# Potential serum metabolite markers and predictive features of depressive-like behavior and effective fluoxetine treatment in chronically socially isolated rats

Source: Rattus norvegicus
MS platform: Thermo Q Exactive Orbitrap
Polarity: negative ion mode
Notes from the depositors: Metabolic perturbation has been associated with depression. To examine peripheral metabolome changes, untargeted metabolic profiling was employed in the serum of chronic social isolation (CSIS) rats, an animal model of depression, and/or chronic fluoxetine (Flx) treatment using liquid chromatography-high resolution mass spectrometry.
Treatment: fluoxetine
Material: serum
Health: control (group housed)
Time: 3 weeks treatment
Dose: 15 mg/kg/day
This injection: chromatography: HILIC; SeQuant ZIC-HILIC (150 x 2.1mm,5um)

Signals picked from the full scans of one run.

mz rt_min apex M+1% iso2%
146.0187 7.90 2.2e4 - -
182.8111 7.90 2.1e4 - -
111.0101 7.90 2.0e4 - -
262.1295 7.95 3.6e5 - -
188.0935 7.95 2.7e5 - -
144.1041 7.95 2.6e5 - -
178.8161 7.95 2.5e5 - -
528.3101 7.95 1.9e5 - -
106.9820 7.95 1.5e5 - -
176.8181 7.95 1.5e5 - -
506.3251 7.95 1.2e5 - -
125.9922 7.95 1.1e5 - -
180.8138 7.95 9.5e4 - -
73.9707 7.95 9.0e4 - -
536.3713 7.95 8.4e4 - -
508.3409 7.95 7.3e4 - -
94.9816 7.95 5.6e4 - -
255.0806 7.95 5.6e4 - -
122.9771 7.95 4.8e4 - -
204.1245 7.95 4.2e4 - -
399.0679 7.95 3.7e4 - -
89.0337 7.95 3.1e4 - -
167.0028 7.95 2.7e4 - -
232.9315 7.95 2.7e4 - -
163.9092 7.95 2.4e4 - -
203.0376 7.95 2.3e4 - -
416.9953 7.95 2.3e4 - -
89.0078 7.95 9.6e3 - -
346.0812 8.01 5.4e5 - -
119.0362 8.01 4.7e5 - -
92.0351 8.01 3.8e5 - -
494.3252 8.01 1.4e5 - -
504.3096 8.01 1.4e5 - -
160.0413 8.01 1.2e5 - -
283.2637 8.01 8.5e4 - -
157.8731 8.01 6.9e4 - -
313.0927 8.01 5.9e4 - -
89.0020 8.01 5.5e4 - -
140.0365 8.01 3.2e4 - -
146.0259 8.01 2.4e4 - -
182.0468 8.01 2.3e4 - -
194.0828 8.01 2.2e4 - -
165.0202 8.01 2.2e4 - -
221.0671 8.01 1.6e4 - -
166.0518 8.01 1.3e4 - -
117.9299 8.01 1.3e4 - -
180.9005 8.01 1.0e4 - -
597.3045 8.06 5.6e5 26 -
266.0880 8.06 5.3e5 - -
595.2887 8.06 5.2e5 31 -
132.8691 8.06 4.4e5 - -
145.0153 8.06 3.6e5 - -
231.9319 8.06 3.4e5 - -
585.3044 8.06 3.0e5 - -
239.0775 8.06 2.8e5 - -
126.9371 8.06 2.8e5 - -
134.8662 8.06 2.7e5 - -
450.2624 8.06 2.5e5 - -
230.9971 8.06 2.4e5 - -
258.0566 8.06 2.4e5 - -
220.0830 8.06 2.2e5 - -
118.9054 8.06 2.1e5 - -
155.8752 8.06 1.4e5 - -
178.8812 8.06 1.2e5 - -
173.0099 8.06 1.2e5 - -
240.9791 8.06 1.1e5 - -
136.8643 8.06 1.0e5 - -
310.1143 8.06 9.5e4 - -
89.0473 8.06 7.2e4 - -
151.0410 8.06 6.4e4 - -
160.8979 8.06 6.4e4 - -
187.9425 8.06 6.1e4 - -
120.9025 8.06 5.9e4 - -
324.0721 8.06 5.7e4 - -
180.8796 8.06 5.5e4 - -
193.0724 8.06 5.4e4 - -
253.0353 8.06 4.9e4 - -
162.8950 8.06 4.8e4 - -
229.9527 8.06 4.3e4 - -
135.9721 8.06 4.2e4 - -
250.0583 8.06 3.5e4 - -
146.0470 8.06 3.0e4 - -
110.0260 8.06 2.6e4 - -
205.0359 8.06 2.5e4 - -
138.8613 8.06 2.5e4 - -
221.0127 8.06 2.4e4 - -
469.7808 8.06 2.3e4 - -
340.9602 8.06 2.2e4 - -
146.9245 8.06 2.1e4 - -
164.8918 8.06 2.0e4 - -
82.0303 8.06 2.0e4 - -
311.1685 8.06 2.0e4 - -
229.9374 8.06 2.0e4 - -
109.0420 8.06 1.7e4 - -
146.0291 8.06 1.7e4 - -
278.1243 8.06 1.7e4 - -
186.9347 8.06 1.6e4 - -
268.9973 8.06 1.3e4 - -
118.0061 8.06 1.3e4 - -
188.9339 8.06 1.2e4 - -
137.9877 8.06 1.2e4 - -
145.9428 8.06 1.2e4 - -
112.9870 8.12 5.0e5 - -
215.0334 8.12 4.4e5 7 31
464.3145 8.12 4.4e5 - -
285.0615 8.12 4.3e5 - -
171.1148 8.12 4.1e5 - -
274.0027 8.12 3.5e5 - -
162.8401 8.12 3.3e5 - -
160.8430 8.12 3.0e5 - -
242.0521 8.12 2.3e5 - -
438.2625 8.12 1.0e5 - -
187.8617 8.12 9.9e4 - -
308.0774 8.12 8.3e4 - -
164.8370 8.12 7.9e4 - -
192.9293 8.12 3.2e4 - -
188.9499 8.12 2.4e4 - -
235.9264 8.12 2.2e4 - -
144.9604 8.12 2.0e4 - -
342.9570 8.12 1.8e4 - -
102.9579 8.12 1.2e4 - -
194.9249 8.12 1.1e4 - -
75.0089 8.17 2.4e5 - -
165.0789 8.17 1.0e5 - -
635.2839 8.17 3.8e4 - -
115.9220 8.17 1.3e4 - -
852.5761 8.23 5.5e5 53 -
850.5610 8.23 5.1e5 53 -
195.0516 8.23 8.8e4 - -
329.0875 8.23 3.7e4 - -
215.0679 8.23 2.7e4 - -
148.0446 8.23 1.4e4 - -
119.0361 8.29 4.4e5 - -
840.5757 8.29 1.2e5 - -
870.5862 8.29 8.1e4 50 -
171.9478 8.29 4.8e4 - -
238.0393 8.34 1.9e5 - -
136.0343 8.34 1.6e5 - -
812.5808 8.34 3.8e4 - -
135.0246 8.34 2.6e4 - -
120.0137 8.34 1.5e4 - -
98.9078 8.34 1.5e4 - -
147.0463 8.40 5.3e5 - -
313.0564 8.40 4.8e5 - -
129.0570 8.40 2.7e5 - -
310.0019 8.40 2.6e5 - -
788.5450 8.40 2.2e5 53 -
816.5763 8.40 2.0e5 60 -
800.5452 8.40 1.4e5 54 -
792.5328 8.40 8.4e4 36 -
89.0308 8.40 4.8e4 - -
193.0360 8.40 4.5e4 - -
160.0448 8.40 3.3e4 - -
89.0329 8.40 2.5e4 - -
131.0110 8.40 2.3e4 - -
132.0136 8.40 1.2e4 - -
846.5867 8.45 2.4e5 47 -
776.5453 8.45 2.4e5 - -
238.1298 8.45 2.3e5 - -
184.0752 8.45 2.1e5 - -
233.0781 8.45 2.1e5 - -
520.2676 8.45 1.9e5 23 -
842.5558 8.45 1.7e5 47 -
209.0672 8.45 1.6e5 - -
844.5707 8.45 1.2e5 57 -
522.2837 8.45 1.1e5 26 -
774.5291 8.45 9.9e4 52 -
186.0724 8.45 7.1e4 - -
524.2990 8.45 5.2e4 - -
255.0722 8.45 4.5e4 - -
742.5382 8.45 2.7e4 - -
788.5820 8.45 2.5e4 69 -
352.1879 8.45 2.1e4 - -
89.0093 8.45 1.2e4 - -
101.0254 8.51 3.7e5 - -
764.5459 8.51 1.3e5 - -
239.0774 8.51 9.3e4 - -
790.5973 8.51 9.0e4 - -
89.0466 8.51 4.8e4 - -
816.5386 8.51 4.4e4 - -
793.5796 8.51 2.1e4 - -
191.0105 8.51 9.4e3 - -
285.0825 8.56 3.5e5 - -
132.8691 8.56 3.0e5 - -
248.1140 8.56 2.6e5 - -
144.1041 8.56 2.1e5 - -
188.0936 8.56 1.7e5 - -
134.8662 8.56 1.7e5 - -
858.5508 8.56 1.6e5 - -
764.5821 8.56 1.3e5 - -
329.1087 8.56 1.1e5 - -
133.0518 8.56 9.4e4 - -
340.9600 8.56 9.1e4 - -
136.8643 8.56 8.2e4 - -
308.9962 8.56 8.2e4 - -
874.5447 8.56 7.8e4 - -
217.0622 8.56 7.7e4 - -
135.0355 8.56 7.5e4 - -
160.8979 8.56 7.1e4 - -
162.8950 8.56 5.9e4 - -
89.0342 8.56 5.5e4 - -
457.2358 8.56 5.2e4 - -
162.9835 8.56 4.6e4 - -
138.0320 8.56 3.7e4 - -
367.1049 8.56 3.1e4 - -
78.9862 8.56 2.9e4 - -
175.0620 8.56 2.4e4 - -
75.0089 8.62 4.8e5 3 -
103.0411 8.62 4.7e5 7 -
133.0154 8.62 4.5e5 - -
329.0925 8.62 4.3e5 - -
117.0206 8.62 4.1e5 - -
147.0310 8.62 3.0e5 - -
231.9319 8.62 2.8e5 - -
144.0466 8.62 2.3e5 - -
118.9054 8.62 1.9e5 - -
116.9298 8.62 1.7e5 - -
157.0991 8.62 1.2e5 - -
137.0350 8.62 1.1e5 - -
198.9924 8.62 7.8e4 - -
161.0101 8.62 6.8e4 - -
245.0434 8.62 6.7e4 - -
66.0097 8.62 6.5e4 - -
72.9932 8.62 6.4e4 - -
140.9873 8.62 6.4e4 - -
200.0394 8.62 5.6e4 - -
116.0365 8.62 5.5e4 - -
152.9874 8.62 5.5e4 - -
96.0099 8.62 5.2e4 - -
130.9312 8.62 4.7e4 - -
166.0154 8.62 4.7e4 - -
253.0355 8.62 4.4e4 - -
172.0261 8.62 3.9e4 - -
114.0282 8.62 3.6e4 - -
191.0565 8.62 3.1e4 - -
265.1479 8.62 3.1e4 - -
193.0722 8.62 2.9e4 - -
288.1090 8.62 2.0e4 - -
140.0113 8.67 4.4e5 - -
89.0279 8.67 2.9e5 - -
86.0001 8.67 2.6e5 - -
225.0245 8.67 2.3e5 - -
240.9791 8.67 8.8e4 - -
774.8399 8.67 6.4e4 112 -
120.9025 8.67 6.3e4 - -
278.1067 8.67 6.2e4 - -
338.0904 8.67 4.9e4 - -
231.9923 8.67 4.7e4 - -
235.1089 8.67 4.4e4 - -
93.0101 8.67 4.2e4 - -
88.0045 8.67 3.7e4 - -
135.9721 8.67 3.3e4 - -
142.0521 8.67 2.4e4 - -
93.0086 8.67 2.0e4 - -
118.0523 8.67 1.9e4 - -
118.0173 8.67 1.7e4 - -
163.0258 8.67 1.5e4 - -
98.0257 8.67 1.5e4 - -
94.9727 8.67 1.3e4 - -
92.0351 8.72 4.4e5 - -
263.0633 8.72 1.0e5 - -
316.0964 8.72 6.5e4 - -
223.0399 8.72 5.4e4 - -
344.9545 8.72 2.9e4 - -
112.0166 8.72 2.1e4 - -
194.0828 8.72 2.1e4 - -
430.1731 8.78 1.7e5 - -
306.9993 8.78 1.2e5 - -
299.0980 8.78 1.1e5 - -
120.0396 8.78 5.3e4 - -
118.0240 8.78 2.2e4 - -
185.1189 8.78 1.7e4 - -
71.0139 8.84 5.2e5 - -
113.0258 8.84 4.7e5 - -
276.0174 8.84 4.3e5 9 -
855.6605 8.84 4.1e5 56 -
137.1056 8.84 2.7e5 - -
829.6446 8.84 2.1e5 - -
310.1507 8.84 2.0e5 - -
190.1092 8.84 1.6e5 - -
293.1757 8.84 1.4e5 24 -
831.6592 8.84 1.2e5 39 -
361.1067 8.84 1.2e5 - -
175.0368 8.84 1.2e5 - -
132.0315 8.84 9.2e4 - -
267.0722 8.84 6.0e4 - -
220.0830 8.84 5.3e4 - -
230.0123 8.84 3.3e4 - -
146.0470 8.84 2.8e4 - -
186.0229 8.84 2.4e4 - -
165.0413 8.84 2.3e4 - -
128.9608 8.84 2.1e4 - -
190.9292 8.89 3.7e5 - -
146.9397 8.89 1.5e5 - -
773.5823 8.89 1.4e5 - -
235.9264 8.89 8.8e4 - -
89.0296 8.89 5.8e4 - -
131.0474 8.89 3.9e4 - -
203.9373 8.89 2.5e4 - -
114.0209 8.89 2.3e4 - -
362.8750 8.89 2.0e4 - -
775.5976 8.94 1.8e5 45 -
303.0580 8.94 1.7e5 - -
381.1874 8.94 1.4e5 - -
394.1353 8.94 8.7e4 - -
761.5814 8.94 8.3e4 - -
187.0982 8.94 2.8e4 - -
166.0518 8.94 2.8e4 - -
271.0699 9.00 3.5e5 - -
230.9970 9.00 1.9e5 - -
137.0255 9.00 7.6e4 - -
178.8812 9.00 7.5e4 - -
860.6935 9.00 5.5e4 - -
89.0344 9.00 5.5e4 - -
151.0411 9.00 4.6e4 - -
182.9976 9.00 3.3e4 - -
125.0256 9.00 3.1e4 - -
155.8752 9.05 8.5e4 - -
157.8727 9.05 6.6e4 - -
163.0622 9.05 6.5e4 - -
162.0500 9.05 3.6e4 - -
592.3621 9.11 5.6e5 34 -
616.3627 9.11 4.9e5 - -
591.3497 9.11 4.5e5 - -
266.0879 9.11 2.8e5 - -
748.4254 9.11 2.1e5 - -
632.3576 9.11 2.1e5 - -
62.8167 9.11 1.4e5 - -
580.3608 9.11 1.2e5 - -
279.2326 9.11 1.0e5 - -
198.0236 9.11 5.7e4 - -
91.0317 9.11 4.9e4 - -
233.1549 9.11 3.3e4 - -
608.3574 9.16 2.0e5 - -
61.5960 9.16 9.5e4 - -
141.0859 9.16 7.8e4 - -
258.0564 9.16 5.4e4 - -
584.3567 9.22 4.2e5 30 -
154.0586 9.22 4.1e5 - -
328.1070 9.22 3.1e5 - -
720.3941 9.22 2.9e5 27 -
255.2328 9.22 2.3e5 - -
135.0859 9.22 2.1e5 - -
552.3310 9.22 1.8e5 - -
562.3163 9.22 1.8e5 - -
546.3136 9.22 1.2e5 - -
744.3944 9.22 1.1e5 - -
494.3251 9.22 1.0e5 - -
544.3169 9.27 3.2e5 - -
152.9873 9.27 2.0e5 - -
478.2927 9.27 1.7e5 - -
61.5910 9.27 1.5e5 - -
178.0517 9.27 7.4e4 - -
205.0358 9.27 2.7e4 - -
149.9955 9.33 5.6e5 - -
710.3660 9.33 5.2e5 46 52
578.3016 9.33 5.2e5 28 26
518.2823 9.33 4.8e5 - -
192.0521 9.33 4.2e5 - -
231.9320 9.33 3.2e5 - -
242.0521 9.33 2.9e5 - -
466.2935 9.33 2.6e5 - -
734.3652 9.33 1.9e5 - -
604.3251 9.33 1.1e5 - -
187.1096 9.33 1.0e5 - -
91.9740 9.33 9.3e4 - -
187.9426 9.33 6.3e4 - -
121.0308 9.33 6.0e4 - -
285.0615 9.38 5.0e5 - -
125.8744 9.38 3.3e5 - -
72.9432 9.38 3.1e5 - -
544.3362 9.38 2.9e5 - -
594.2963 9.38 2.5e5 - -
380.2573 9.38 2.4e5 - -
127.8715 9.38 2.2e5 - -
236.0783 9.38 1.9e5 - -
86.0001 9.38 1.9e5 - -
205.8403 9.38 1.5e5 - -
184.0985 9.38 1.4e5 - -
315.0932 9.38 1.1e5 - -
341.8941 9.44 3.0e5 - -
570.2969 9.44 2.8e5 - -
339.8976 9.44 2.7e5 - -
303.9208 9.44 2.6e5 - -
248.0341 9.44 2.2e5 - -
305.9177 9.44 1.8e5 - -
207.8377 9.44 1.7e5 - -
117.0571 9.44 1.4e5 - -
537.0459 9.49 2.0e5 - -
535.0488 9.49 1.5e5 - -
89.0023 9.49 7.8e4 - -
217.0125 9.54 3.0e5 - -
323.0362 9.54 2.5e5 - -
376.0393 9.54 2.5e5 - -
321.0384 9.54 2.4e5 - -
374.0420 9.54 2.3e5 - -
217.1151 9.54 2.3e5 - -
125.0255 9.54 2.0e5 - -
95.0147 9.54 1.8e5 - -
268.0361 9.54 1.6e5 - -
